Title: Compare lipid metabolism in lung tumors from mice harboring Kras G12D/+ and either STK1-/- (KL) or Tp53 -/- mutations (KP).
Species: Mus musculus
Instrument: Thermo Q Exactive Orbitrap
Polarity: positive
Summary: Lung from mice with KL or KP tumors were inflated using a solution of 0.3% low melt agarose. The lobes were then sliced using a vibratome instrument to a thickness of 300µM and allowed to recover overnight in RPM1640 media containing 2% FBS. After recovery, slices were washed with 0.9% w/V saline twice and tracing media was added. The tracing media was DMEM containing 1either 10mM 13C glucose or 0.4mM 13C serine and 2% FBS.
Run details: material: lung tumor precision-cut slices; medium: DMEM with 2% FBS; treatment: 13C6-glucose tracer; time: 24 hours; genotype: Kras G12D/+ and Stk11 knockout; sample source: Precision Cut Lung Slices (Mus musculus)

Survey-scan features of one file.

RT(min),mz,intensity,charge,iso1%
1.80,317.993,1.5e6,-,-
1.81,572.966,6.4e6,1,14
1.81,654.969,3.5e6,-,-
1.81,326.957,2.4e6,-,-
1.81,484.889,1.4e6,-,-
1.81,333.992,1.0e6,-,-
1.81,466.025,1.0e6,-,-
1.82,262.925,3.6e6,-,-
1.82,424.934,2.7e6,1,10
1.82,506.937,2.5e6,-,-
1.82,326.056,1.6e6,-,-
1.82,564.895,1.4e6,-,-
1.82,458.848,1.3e6,-,-
1.82,400.889,1.2e6,-,-
1.83,548.028,9.7e5,-,-
1.84,434.008,2.6e6,-,-
1.84,656.965,1.1e6,-,-
1.84,398.125,8.8e5,-,-
1.84,340.072,2.0e6,-,-
1.84,301.074,1.5e6,-,-
1.84,646.898,9.1e5,-,-
1.85,395.115,2.7e6,1,11
1.85,254.983,1.7e6,-,-
1.85,588.940,1.5e6,-,-
1.85,444.098,1.4e6,-,-
1.85,426.931,1.0e6,-,-
1.86,597.010,9.0e6,-,-
1.86,365.105,5.7e6,-,-
1.86,537.195,3.9e6,1,18
1.86,276.902,1.8e6,-,-
1.86,526.101,1.5e6,-,-
1.86,448.143,1.3e6,1,18
1.86,491.966,1.1e6,-,-
1.86,394.131,1.1e6,-,-
1.86,352.004,1.0e6,1,26
1.86,384.077,1.0e6,-,-
1.86,355.046,8.7e5,-,-
1.87,302.074,3.1e6,1,10
1.87,305.084,1.2e6,-,-
1.87,418.989,1.0e6,-,-
1.87,670.943,9.7e5,-,-
1.87,419.153,9.4e5,-,-
1.88,284.105,1.6e6,-,-
1.88,508.934,1.0e6,-,-
1.89,282.099,1.0e6,-,-
1.89,284.009,8.6e5,-,-
1.90,679.013,3.8e6,-,-
1.91,300.079,1.1e6,-,-
1.91,381.079,1.2e6,-,-
1.93,378.069,2.1e6,-,-
1.93,311.089,1.3e6,-,-
1.93,285.975,9.8e5,-,-
1.94,500.992,1.0e6,-,-
1.95,270.001,4.7e6,-,-
1.95,530.981,3.6e6,-,-
1.95,540.205,3.2e6,-,-
1.95,284.993,1.3e6,-,-
1.95,295.115,8.6e5,-,-
1.96,448.999,9.1e5,1,29
1.97,448.978,4.8e6,-,-
1.97,612.984,1.6e6,1,17
1.98,366.975,3.1e6,-,-
1.98,300.946,1.1e6,-,-
1.98,286.970,1.0e6,-,-
1.98,538.969,9.7e5,-,-
2.01,531.002,1.6e6,-,-
2.07,292.960,2.1e6,-,-
2.08,456.966,1.0e6,-,-
2.09,390.994,1.3e6,-,-
2.09,613.005,9.0e5,-,-
2.54,252.157,1.5e6,-,-
2.54,268.131,9.9e5,-,-
2.73,344.984,1.1e6,-,-
3.89,282.147,2.8e6,-,-
3.93,288.155,2.4e6,1,13
4.30,336.202,8.9e5,-,-
4.36,353.232,1.2e6,1,21
4.37,375.214,2.8e6,1,22
4.37,317.211,1.9e6,1,22
4.37,335.222,1.7e6,1,22
4.38,318.191,9.9e5,1,16
4.46,280.189,1.2e6,1,15
4.56,268.188,4.0e6,1,14
4.65,425.337,1.1e6,1,28
4.71,272.222,1.3e6,1,16
4.71,294.204,3.5e6,1,17
4.71,254.212,3.3e6,1,18
4.75,378.212,2.5e6,1,17
4.78,439.353,2.5e6,1,28
4.78,479.346,1.4e6,1,26
4.81,298.178,1.6e6,-,-
4.82,362.217,2.0e6,1,17
4.82,271.227,1.4e6,1,17
4.89,452.249,1.2e6,1,19
4.92,453.369,6.9e6,1,29
4.92,493.361,4.0e6,1,29
4.92,530.428,1.1e6,1,27
4.94,250.178,2.4e6,1,21
4.95,516.209,3.2e6,-,-
4.97,343.188,4.2e6,1,14
5.01,449.149,1.2e6,1,20
5.01,466.175,8.6e5,1,17
5.05,387.180,8.9e6,1,26
5.05,404.207,1.7e6,1,26
5.06,409.162,1.5e6,1,23
5.07,383.168,1.3e6,1,18
5.12,300.290,1.4e6,1,17
5.14,310.235,1.7e6,1,17
5.21,263.201,5.1e6,1,18
5.21,303.193,2.2e6,1,16
5.21,325.285,1.4e6,1,20
5.22,313.237,1.6e6,1,18
5.23,327.008,1.8e6,1,11
5.26,400.306,9.7e5,1,20
5.28,256.227,1.2e6,1,17
5.32,302.305,1.7e6,1,18
5.40,271.227,9.4e5,-,-
5.40,285.242,9.3e5,1,19
5.47,433.331,1.5e6,1,30
5.49,702.500,9.4e5,-,-
5.53,464.337,2.0e6,1,29
5.53,431.316,2.2e6,1,28
5.59,734.526,8.7e5,1,39
5.60,319.224,4.2e6,1,18
5.60,344.280,3.9e6,1,20
5.61,690.499,1.6e6,1,33
5.61,326.199,8.9e5,1,17
5.62,387.193,7.6e6,1,20
5.62,381.251,1.4e6,1,20
5.63,402.343,1.3e6,1,21
5.64,646.473,1.8e6,1,33
5.66,685.583,2.1e6,1,38
5.67,311.126,1.9e6,1,13
5.68,594.160,4.1e6,1,29
5.68,602.447,2.0e6,1,30
5.68,289.180,9.5e5,1,21
5.69,270.315,2.7e6,1,19
5.71,558.421,2.1e6,1,28
5.72,271.274,2.3e6,1,16
5.74,293.208,1.5e6,1,14
5.74,253.216,1.3e6,1,20
5.74,294.206,1.1e6,1,16
5.74,327.232,2.4e6,1,24
5.74,388.305,1.8e6,1,20
5.75,514.395,2.2e6,1,26
5.77,423.358,8.9e5,1,28
5.80,303.232,8.4e6,1,22
5.80,343.225,2.8e6,1,24
5.80,470.369,2.2e6,1,24
5.81,327.078,1.8e6,1,19
5.85,426.342,2.1e6,1,20
5.85,386.326,9.0e5,1,23
5.85,279.195,8.8e5,-,-
5.86,355.152,1.9e6,1,13
5.86,323.267,1.7e6,1,21
5.86,328.215,1.5e6,1,16
5.86,350.305,1.0e6,1,24
5.87,253.214,1.7e6,1,13
5.87,528.410,8.8e5,-,-
5.88,352.321,1.5e6,1,26
5.89,616.176,3.1e6,1,37
5.89,748.541,9.2e5,1,26
5.90,291.195,3.9e6,1,19
5.90,370.295,1.8e6,1,21
5.90,644.494,1.2e6,1,36
5.91,382.316,1.5e6,1,15
5.92,600.468,2.5e6,1,32
5.92,355.284,1.5e6,1,23
5.92,305.247,1.2e6,1,22
5.92,341.305,1.1e6,-,-
5.92,680.424,9.8e5,1,32
5.93,285.290,7.9e6,1,17
5.93,704.515,2.0e6,1,36
5.93,636.398,1.3e6,1,30
5.94,275.258,9.2e6,1,17
5.94,355.214,6.5e6,1,17
5.94,556.441,4.1e6,1,27
5.94,292.284,4.0e6,1,17
5.94,377.196,3.2e6,1,19
5.94,297.240,2.4e6,1,13
5.94,372.241,1.6e6,1,15
5.94,399.178,1.5e6,1,15
5.94,512.415,6.6e6,1,27
5.94,592.372,1.6e6,1,26
5.95,548.346,2.8e6,1,25
5.95,399.241,1.6e6,1,17
5.96,504.320,8.3e6,1,23
5.96,416.267,7.9e6,1,18
5.96,421.223,6.0e6,1,20
5.96,660.489,3.2e6,1,35
5.96,429.318,2.7e6,1,24
5.96,407.336,1.6e6,1,23
5.96,473.344,1.4e6,1,23
5.96,321.263,1.3e6,1,16
5.96,341.266,1.2e6,1,20
5.97,363.310,7.4e6,1,20
5.97,465.249,3.6e6,1,19
5.97,385.292,1.5e6,1,20
5.97,443.205,1.2e6,1,22
5.98,366.300,1.8e6,1,25
5.98,440.358,9.9e5,1,21
5.99,299.258,1.3e6,1,19
5.99,311.258,9.5e5,1,22
6.00,509.335,1.1e6,1,43
6.01,616.463,4.5e6,1,30
6.01,343.154,1.1e6,1,19
6.01,437.374,4.3e6,1,26
6.01,459.356,9.3e5,1,25
6.01,365.136,9.2e5,1,23
6.03,277.237,1.6e6,1,15
6.03,269.247,1.1e6,1,20
6.04,734.569,1.2e6,1,44
6.04,335.165,1.2e6,1,19
6.05,288.253,1.9e6,1,16
6.05,274.274,1.5e6,1,16
6.06,572.437,4.5e6,1,29
6.06,490.293,3.6e6,1,25
6.06,441.368,1.3e6,1,29
6.06,357.147,1.0e6,-,-
6.07,368.316,1.1e6,1,23
6.10,528.411,4.5e6,1,27
6.10,440.268,1.7e6,1,21
6.12,307.263,1.2e6,1,20
6.15,546.309,2.2e6,1,21
6.15,484.384,4.3e6,1,27
6.15,492.308,1.0e6,-,-
6.18,489.298,2.7e6,1,21
6.20,355.224,2.0e6,1,18
6.21,417.336,2.3e6,1,30
6.21,331.263,1.0e6,1,22
6.22,440.358,4.1e6,1,22
6.22,421.232,3.3e6,1,18
6.22,289.154,1.9e6,1,12
6.22,299.162,1.5e6,1,14
6.22,354.231,8.9e5,1,15
6.22,533.336,8.7e5,1,28
6.23,337.273,3.2e6,1,22
6.23,509.287,8.7e5,1,29
6.24,361.222,5.4e6,1,19
6.25,313.143,1.9e6,1,20
6.25,259.154,1.5e6,1,15
6.25,383.204,1.4e6,1,19
6.25,335.125,9.2e5,1,20
6.25,635.424,9.2e5,1,65
6.26,639.437,2.2e6,1,42
6.26,643.450,1.9e6,1,26
6.26,637.430,1.6e6,1,56
6.26,361.273,1.4e6,1,25
6.26,304.289,1.0e6,1,15
6.26,440.282,9.2e5,1,25
6.26,498.285,8.6e5,1,27
6.27,458.292,1.9e6,1,23
6.27,603.292,1.9e6,1,31
6.27,385.273,1.8e6,1,27
6.27,476.303,1.5e6,1,20
6.27,627.292,1.0e6,1,32
6.27,621.303,1.0e6,1,33
6.28,396.332,3.2e6,1,18
6.28,743.444,1.3e6,1,42
6.28,380.337,9.6e5,1,25
6.29,492.308,2.6e6,1,27
6.29,546.282,1.2e6,1,29
6.29,570.282,1.5e6,1,31
6.30,298.347,8.0e6,1,19
6.30,279.159,5.5e6,1,15
6.30,471.318,4.2e6,1,25
6.30,301.141,3.3e6,1,19
6.30,490.290,2.5e6,1,25
6.30,481.352,1.2e6,1,32
6.30,479.345,1.0e6,-,-
6.31,273.185,3.6e6,1,18
6.31,305.247,1.3e6,1,22
6.32,339.289,1.5e6,1,22
6.32,385.306,1.0e6,1,24
6.33,596.356,3.1e6,1,29
6.33,674.505,1.6e6,1,32
6.35,335.279,2.1e6,1,18
6.35,352.306,1.4e6,1,16
6.36,509.287,2.1e6,1,27
6.36,531.269,9.1e5,1,25
6.37,539.277,4.0e6,1,30
6.37,557.287,3.4e6,1,27
6.37,630.478,2.4e6,1,35
6.37,491.277,2.2e6,1,26
6.37,579.269,1.5e6,1,36
6.37,515.277,1.2e6,1,32
6.37,624.418,9.4e5,-,-
6.37,533.287,8.9e5,1,33
6.38,610.371,3.7e6,1,35
6.38,625.421,1.6e6,1,56
6.38,623.415,1.4e6,-,-
6.38,613.381,1.4e6,1,46
6.38,741.646,1.2e6,1,45
6.38,627.428,1.1e6,1,64
6.39,393.308,5.8e6,1,23
6.39,621.408,1.0e6,-,-
6.40,636.387,8.7e5,1,35
6.41,430.375,8.7e5,1,23
6.43,586.452,3.7e6,1,30
6.43,291.253,2.4e6,1,17
6.43,630.407,1.3e6,-,-
6.44,641.444,4.5e6,1,35
6.44,639.437,3.9e6,1,57
6.44,637.430,3.4e6,1,61
6.44,542.324,3.4e6,1,30
6.44,635.424,2.2e6,-,-
6.44,645.457,2.1e6,1,20
6.44,631.410,1.9e6,1,56
6.44,633.417,1.9e6,-,-
6.44,628.400,1.7e6,-,-
6.44,636.427,1.6e6,-,-
6.44,627.397,1.6e6,-,-
6.44,420.310,1.5e6,1,26
6.44,624.387,1.4e6,1,34
6.44,634.420,1.3e6,-,-
6.44,629.404,1.3e6,-,-
6.46,416.337,6.9e6,1,22
6.46,485.365,8.8e5,-,-
6.47,481.352,3.3e6,1,30
6.47,479.345,3.1e6,-,-
6.47,478.342,1.9e6,-,-
6.47,480.348,1.7e6,-,-
6.47,476.335,1.5e6,-,-
6.47,475.331,1.4e6,-,-
6.47,493.300,1.2e6,1,27
6.47,474.328,1.1e6,-,-
6.47,506.264,9.0e5,-,-
6.48,483.358,2.4e6,1,17
6.48,477.338,2.2e6,-,-
6.48,667.469,1.4e6,1,58
6.48,673.488,1.1e6,1,26
6.49,669.475,1.7e6,1,46
6.49,665.462,1.2e6,1,54
6.49,299.305,1.0e6,-,-
6.49,542.426,4.4e6,1,29
6.49,555.293,4.3e6,1,26
6.49,573.303,2.0e6,1,27
6.49,558.302,1.3e6,-,-
6.49,595.285,9.3e5,1,27
6.51,398.326,9.3e6,-,-
6.51,276.290,1.9e6,1,16
6.52,638.403,2.1e6,1,36
6.52,651.446,1.3e6,1,54
6.52,372.347,1.3e6,1,17
6.52,655.460,9.3e5,1,62
6.52,649.440,9.2e5,-,-
6.52,650.403,8.8e5,1,42
6.52,356.246,8.6e5,1,20
6.53,497.334,4.7e6,1,23
6.53,498.282,1.8e6,1,26
6.53,364.251,1.3e6,1,18
6.53,641.413,9.8e5,1,48
6.54,399.330,2.3e6,-,-
6.55,426.261,9.8e5,1,21
6.56,498.399,4.2e6,1,26
6.56,516.306,5.9e6,1,26
6.56,524.298,9.6e5,-,-
6.57,280.263,1.0e6,1,17
6.58,634.452,9.6e5,1,36
6.59,298.274,1.1e6,-,-
6.60,542.324,7.5e6,1,31
6.61,452.277,1.6e6,1,27
6.61,392.313,1.3e6,1,23
6.61,584.473,9.8e5,1,33
6.62,467.277,8.7e6,1,26
6.62,485.287,7.2e6,1,25
6.62,313.273,5.6e6,1,21
6.62,303.289,4.0e6,1,17
6.62,449.266,3.8e6,1,22
6.62,370.331,3.3e6,-,-
6.62,507.269,3.1e6,1,22
6.62,352.321,2.5e6,1,21
6.62,383.246,2.4e6,1,18
6.62,540.447,2.1e6,1,30
6.62,518.324,2.1e6,1,29
6.62,320.316,2.0e6,1,19
6.62,473.297,1.6e6,1,16
6.62,491.307,1.2e6,-,-
6.62,455.286,9.4e5,1,13
6.62,400.272,8.6e5,1,21
6.63,667.468,4.1e6,1,44
6.63,454.373,3.6e6,1,24
6.63,662.452,1.5e6,-,-
6.63,451.341,9.1e5,1,33
6.63,316.284,8.9e5,-,-
6.63,496.420,3.6e6,1,29
6.63,665.462,3.5e6,1,57
6.63,433.331,3.1e6,1,26
6.63,671.482,3.0e6,1,36
6.63,663.455,2.7e6,-,-
6.63,652.418,2.3e6,1,32
6.63,661.448,2.0e6,-,-
6.63,655.428,1.9e6,1,62
6.63,664.458,1.9e6,-,-
6.63,660.445,1.2e6,-,-
6.63,473.323,1.2e6,-,-
6.63,659.442,1.2e6,-,-
6.63,576.377,1.2e6,1,27
6.63,675.495,1.1e6,1,25
6.63,658.438,1.0e6,-,-
